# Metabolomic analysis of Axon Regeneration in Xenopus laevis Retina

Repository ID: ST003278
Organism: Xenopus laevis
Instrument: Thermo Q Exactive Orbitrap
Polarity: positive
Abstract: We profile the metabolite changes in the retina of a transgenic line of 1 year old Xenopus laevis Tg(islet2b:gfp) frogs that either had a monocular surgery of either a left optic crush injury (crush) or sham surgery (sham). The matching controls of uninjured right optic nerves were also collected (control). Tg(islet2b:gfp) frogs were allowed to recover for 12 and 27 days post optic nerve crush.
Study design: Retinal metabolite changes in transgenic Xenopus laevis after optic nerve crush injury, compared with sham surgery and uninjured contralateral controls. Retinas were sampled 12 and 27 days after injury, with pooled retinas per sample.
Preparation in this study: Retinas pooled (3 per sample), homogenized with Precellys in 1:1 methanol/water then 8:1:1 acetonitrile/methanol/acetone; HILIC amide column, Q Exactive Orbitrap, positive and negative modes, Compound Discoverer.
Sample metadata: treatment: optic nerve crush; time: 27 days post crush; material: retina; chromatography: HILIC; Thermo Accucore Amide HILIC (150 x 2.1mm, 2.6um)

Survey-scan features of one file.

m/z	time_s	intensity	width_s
497.2344	116	2.1e6	5
313.3202	116	2.1e6	4
509.2861	116	2.1e6	5
242.2834	116	2.0e6	4
472.3618	116	2.0e6	4
155.1441	116	2.0e6	5
371.0911	116	2.0e6	4
708.4871	116	2.0e6	4
615.3248	116	1.9e6	4
119.1178	116	1.8e6	6
285.3272	116	1.8e6	5
312.3615	116	1.8e6	4
89.1158	116	1.8e6	4
719.3512	116	1.8e6	7
368.3512	116	1.8e6	4
212.1487	116	1.8e6	5
81.9883	116	1.8e6	3
483.2469	116	1.8e6	5
520.3312	116	1.8e6	5
516.3881	116	1.8e6	4
506.3228	116	1.8e6	4
742.4483	116	1.8e6	4
330.3144	116	1.7e6	4
270.3146	116	1.7e6	5
437.2343	116	1.7e6	4
571.2991	116	1.7e6	4
254.2834	116	1.6e6	3
127.1228	116	1.6e6	6
499.2209	116	1.6e6	6
434.2654	116	1.6e6	4
102.0552	116	1.5e6	7
132.0030	116	1.5e6	4
302.2833	116	1.5e6	3
340.3199	116	1.5e6	5
581.3642	116	1.5e6	4
589.2698	116	1.5e6	4
114.1277	116	1.5e6	4
285.2893	116	1.5e6	4
338.2596	116	1.4e6	5
121.9743	116	1.4e6	6
374.3405	116	1.4e6	5
659.3511	116	1.4e6	4
633.2960	116	1.4e6	3
101.1076	116	1.4e6	5
465.2599	116	1.3e6	4
91.0544	116	1.3e6	4
752.5133	116	1.3e6	4
462.2965	116	1.3e6	4
370.3668	116	1.3e6	3
336.2732	116	1.3e6	6
158.1536	116	1.2e6	5
71.0820	116	1.2e6	4
186.1848	116	1.2e6	3
146.9800	116	1.2e6	4
763.3774	116	1.2e6	6
271.2736	116	1.2e6	4
388.3925	116	1.1e6	4
405.0521	116	1.1e6	7
268.2110	116	1.1e6	5
129.1384	116	1.1e6	5
481.2606	116	1.1e6	4
625.3903	116	1.1e6	6
545.2438	116	1.1e6	6
233.0779	116	1.0e6	5
807.4035	116	1.0e6	3
172.1691	116	1.0e6	6
564.3572	116	1.0e6	4
258.2783	116	1.0e6	5
239.1482	116	1.0e6	4
195.1222	116	1.0e6	5
110.0714	116	9.8e5	8
400.3046	116	9.8e5	4
729.4163	116	9.7e5	4
155.1539	116	9.6e5	5
215.1248	116	9.4e5	5
786.4740	116	9.2e5	5
299.3052	116	9.1e5	5
511.0837	116	9.1e5	3
195.1487	116	9.1e5	4
71.0735	116	9.0e5	4
255.1559	116	8.9e5	3
550.3486	116	8.9e5	5
560.4137	116	8.8e5	4
251.1845	116	8.7e5	5
585.2861	116	8.5e5	3
106.0652	116	8.4e5	4
428.3357	116	8.3e5	6
550.6266	116	8.3e5	6
485.2440	116	8.2e5	3
193.1808	116	8.1e5	7
495.0889	116	8.0e5	6
773.4424	116	8.0e5	3
272.2939	116	7.9e5	4
389.2497	116	7.8e5	6
116.1434	116	7.8e5	4
87.7016	116	7.8e5	6
222.1693	116	7.7e5	4
188.1640	116	7.6e5	7
830.5001	116	7.3e5	6
173.0780	116	7.1e5	6
331.3178	116	7.1e5	3
280.1899	116	6.8e5	6
340.3564	116	6.5e5	3
172.9793	116	6.4e5	5
174.1484	116	6.4e5	8
202.1796	116	6.4e5	5
289.1402	116	6.3e5	3
228.2316	116	6.2e5	6
165.1382	116	6.2e5	5
796.5390	116	6.1e5	6
144.1379	116	6.0e5	7
525.2865	116	6.0e5	6
342.2111	116	5.9e5	8
277.0768	116	5.8e5	6
150.1274	116	5.8e5	4
276.2679	116	5.8e5	6
604.4399	116	5.7e5	6
425.2859	116	5.6e5	4
405.2598	116	5.4e5	7
342.1007	116	5.4e5	4
394.3222	116	5.3e5	7
703.3770	116	5.2e5	5
356.3147	116	5.2e5	4
155.1176	116	5.1e5	4
669.4161	116	4.9e5	8
283.1742	116	4.9e5	7
200.2367	116	4.5e5	6
556.4401	116	4.3e5	4
242.2469	116	4.3e5	5
590.4243	116	4.3e5	6
546.3986	116	4.2e5	5
373.2184	116	4.2e5	4
106.0864	116	4.2e5	6
87.6988	116	4.2e5	9
136.1117	116	4.2e5	6
526.4296	116	4.2e5	7
200.2003	116	4.2e5	7
460.2745	116	4.1e5	6
474.2900	116	4.0e5	6
87.6989	116	3.9e5	6
479.0940	116	3.9e5	8
291.2154	116	3.9e5	4
117.1022	116	3.9e5	4
214.2159	116	3.6e5	5
372.2579	117	2.4e6	4
100.1123	117	2.1e6	5
296.2423	117	1.6e6	4
416.2841	117	1.5e6	3
326.2526	117	1.2e6	4
97.0763	117	1.1e6	6
350.1656	117	1.0e6	6
250.2006	117	8.8e5	6
208.1174	117	8.6e5	6
354.2838	117	8.0e5	6
460.3101	117	7.5e5	4
183.1618	117	7.0e5	7
90.0917	117	6.9e5	7
594.3744	117	6.9e5	7
512.4139	117	6.3e5	6
278.2319	117	6.1e5	8
148.0964	117	5.7e5	7
638.4006	117	5.3e5	4
557.1776	117	5.2e5	4
482.4035	117	4.1e5	6
226.9508	117	3.9e5	6
394.3513	117	3.6e5	8
570.4557	117	3.4e5	7
87.7033	122	2.8e5	6
121.0162	123	1.7e6	4
81.9883	123	9.7e5	4
356.3146	123	4.7e5	4
100.0872	123	3.6e5	5
485.2440	123	3.0e5	6
436.2626	123	2.8e5	5
318.2783	124	3.5e6	4
196.2055	124	3.5e6	4
144.9818	124	3.4e6	4
326.3771	124	3.1e6	4
476.3053	124	3.0e6	4
111.0918	124	2.9e6	4
203.1750	124	2.9e6	4
349.1822	124	2.9e6	4
664.4612	124	2.8e6	4
313.3203	124	2.8e6	4
314.3043	124	2.8e6	4
100.1123	124	2.7e6	4
478.2917	124	2.7e6	4
312.2888	124	2.5e6	4
698.4223	124	2.5e6	4
597.3383	124	2.5e6	4
270.2784	124	2.4e6	4
368.4240	124	2.4e6	4
296.2939	124	2.4e6	4
366.2911	124	2.3e6	4
116.1070	124	2.3e6	4
313.1976	124	2.3e6	4
153.1383	124	2.3e6	4
342.3358	124	2.2e6	4
372.2581	124	2.2e6	4
155.1442	124	2.2e6	4
